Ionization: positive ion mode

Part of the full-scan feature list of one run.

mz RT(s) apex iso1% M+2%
369.288 927 2.7e1 - -
607.174 927 1.9e1 - -
620.591 928 8.0e1 - -
650.638 928 6.0e1 - -
186.974 928 6.0e1 - -
645.585 928 3.2e1 - -
639.629 928 2.6e1 - -
582.583 928 7.3e1 - -
527.222 928 6.7e1 - -
575.519 928 4.5e1 - -
509.468 928 3.2e1 - -
595.576 929 4.5e1 - -
549.507 929 4.4e1 - -
589.526 929 4.4e1 - -
142.986 929 4.0e1 - -
572.490 929 3.7e1 - -
692.686 929 3.5e1 - -
622.618 930 7.5e1 - -
600.531 930 5.5e1 - -
652.650 930 4.6e1 - -
482.451 930 4.6e1 - -
684.611 930 2.5e1 - -
596.591 930 7.7e1 - -
140.992 930 7.3e1 - -
447.240 930 5.5e1 - -
498.490 930 5.4e1 - -
468.442 930 3.7e1 - -
138.974 930 3.3e1 - -
702.671 930 3.3e1 - -
616.564 931 7.1e1 - -
690.662 931 4.2e1 - -
649.622 931 3.5e1 - -
528.532 931 2.8e1 - -
528.229 931 2.2e1 - -
520.472 931 7.8e1 - -
526.512 931 7.3e1 - -
144.978 931 6.3e1 - -
551.519 931 6.2e1 - -
589.535 931 4.6e1 - -
471.334 931 3.3e1 - -
495.454 931 3.2e1 - -
587.508 931 3.0e1 - -
651.636 931 2.9e1 - -
565.531 932 6.4e1 - -
593.561 932 5.8e1 - -
605.564 932 5.2e1 - -
523.486 932 4.5e1 - -
603.553 932 3.6e1 - -
470.453 932 3.5e1 - -
497.470 932 2.9e1 - -
456.439 932 2.6e1 - -
306.896 932 1.8e1 - -
636.624 932 7.0e1 - -
630.579 932 5.6e1 - -
662.631 932 5.6e1 - -
556.567 932 3.6e1 - -
514.515 932 3.6e1 - -
672.615 932 3.5e1 - -
680.671 932 3.3e1 - -
665.653 932 3.1e1 - -
533.469 932 2.9e1 - -
663.646 932 2.8e1 - -
317.278 932 2.2e1 - -
716.682 932 2.1e1 - -
546.481 933 7.1e1 - -
144.977 933 6.9e1 - -
614.550 933 5.4e1 - -
525.510 933 4.3e1 - -
702.657 933 3.7e1 - -
507.456 933 2.8e1 - -
143.065 933 2.0e1 - -
595.198 933 2.0e1 - -
614.539 933 4.8e1 - -
704.687 933 3.9e1 - -
599.515 933 1.8e1 - -
539.517 934 6.0e1 - -
593.557 934 5.2e1 - -
506.453 934 5.1e1 - -
586.521 934 5.0e1 - -
145.954 934 5.0e1 - -
678.663 934 5.0e1 - -
591.543 934 5.0e1 - -
706.689 934 3.7e1 - -
513.500 934 3.3e1 - -
492.440 934 3.3e1 - -
527.524 934 2.9e1 - -
157.081 934 2.7e1 - -
454.420 934 2.1e1 - -
602.545 934 6.6e1 - -
644.588 934 5.8e1 - -
498.482 934 5.4e1 - -
652.660 934 4.9e1 - -
595.576 934 4.9e1 - -
511.494 934 3.8e1 - -
728.668 934 2.6e1 - -
697.147 934 2.0e1 - -
620.587 935 8.1e1 - -
646.605 935 7.0e1 - -
243.876 935 4.1e1 - -
561.505 935 3.8e1 - -
701.644 935 2.2e1 - -
588.530 935 8.4e1 - -
574.513 935 7.5e1 - -
624.619 935 6.4e1 55 -
494.458 935 5.9e1 - -
544.475 935 3.4e1 - -
597.220 935 2.5e1 - -
613.524 935 2.3e1 - -
114.011 935 2.0e1 - -
537.496 936 5.2e1 - -
642.585 936 4.5e1 - -
589.519 936 3.7e1 - -
509.471 936 3.3e1 - -
657.594 936 2.4e1 - -
493.454 936 2.0e1 - -
560.498 936 7.3e1 50 -
482.462 936 4.7e1 - -
647.606 936 4.3e1 - -
527.515 936 3.7e1 - -
544.485 936 3.7e1 - -
514.508 936 3.5e1 - -
526.519 937 8.5e1 - -
662.647 937 6.0e1 - -
567.548 937 5.7e1 - -
558.495 937 5.0e1 - -
223.981 937 4.3e1 - -
675.634 937 3.0e1 - -
165.985 937 2.4e1 - -
495.450 937 2.1e1 - -
687.641 937 2.0e1 - -
508.472 937 7.8e1 - -
553.531 937 6.9e1 - -
470.449 937 3.5e1 - -
466.415 937 2.7e1 - -
675.616 937 2.5e1 - -
714.672 937 2.4e1 - -
655.601 937 2.4e1 - -
689.656 937 2.1e1 - -
726.670 937 2.0e1 - -
634.606 938 8.9e1 52 -
650.625 938 6.9e1 - -
563.531 938 5.4e1 - -
186.977 938 4.9e1 - -
684.629 938 3.5e1 - -
539.185 938 1.9e1 - -
537.509 938 5.3e1 - -
623.599 938 4.4e1 - -
631.582 938 4.3e1 - -
528.529 938 3.6e1 - -
500.503 938 3.5e1 - -
157.078 938 3.1e1 - -
456.450 938 2.7e1 - -
101.005 938 2.3e1 - -
485.466 938 2.0e1 - -
505.442 938 1.9e1 - -
572.506 939 5.1e1 - -
686.639 939 5.1e1 - -
674.641 939 5.0e1 - -
539.526 939 4.9e1 - -
642.573 939 4.8e1 - -
690.655 939 4.2e1 - -
629.551 939 2.9e1 - -
597.213 939 2.5e1 - -
103.955 939 2.5e1 - -
467.254 939 2.0e1 - -
490.413 939 1.9e1 - -
506.458 939 5.6e1 50 -
595.588 939 5.2e1 - -
556.543 939 4.5e1 - -
570.569 939 3.8e1 - -
682.630 939 3.5e1 - -
716.685 939 3.3e1 - -
487.355 939 2.1e1 - -
605.564 940 5.4e1 - -
586.525 940 5.2e1 - -
663.630 940 3.3e1 - -
472.471 940 2.4e1 - -
600.539 940 5.1e1 - -
678.660 940 5.1e1 - -
712.651 940 2.6e1 - -
701.633 940 2.5e1 - -
683.625 940 2.2e1 - -
413.253 940 2.1e1 - -
543.559 940 1.8e1 - -
534.489 941 8.3e1 - -
702.663 941 3.8e1 - -
661.622 941 3.6e1 - -
339.340 941 7.6e1 - -
520.470 941 6.8e1 - -
581.574 941 6.0e1 - -
567.544 941 6.0e1 - -
492.441 941 3.5e1 - -
478.430 941 2.5e1 - -
144.977 942 7.7e1 - -
589.534 942 4.7e1 - -
484.461 942 4.4e1 - -
511.487 942 3.7e1 - -
521.467 942 3.2e1 - -
499.504 942 2.5e1 - -
517.444 942 2.0e1 - -
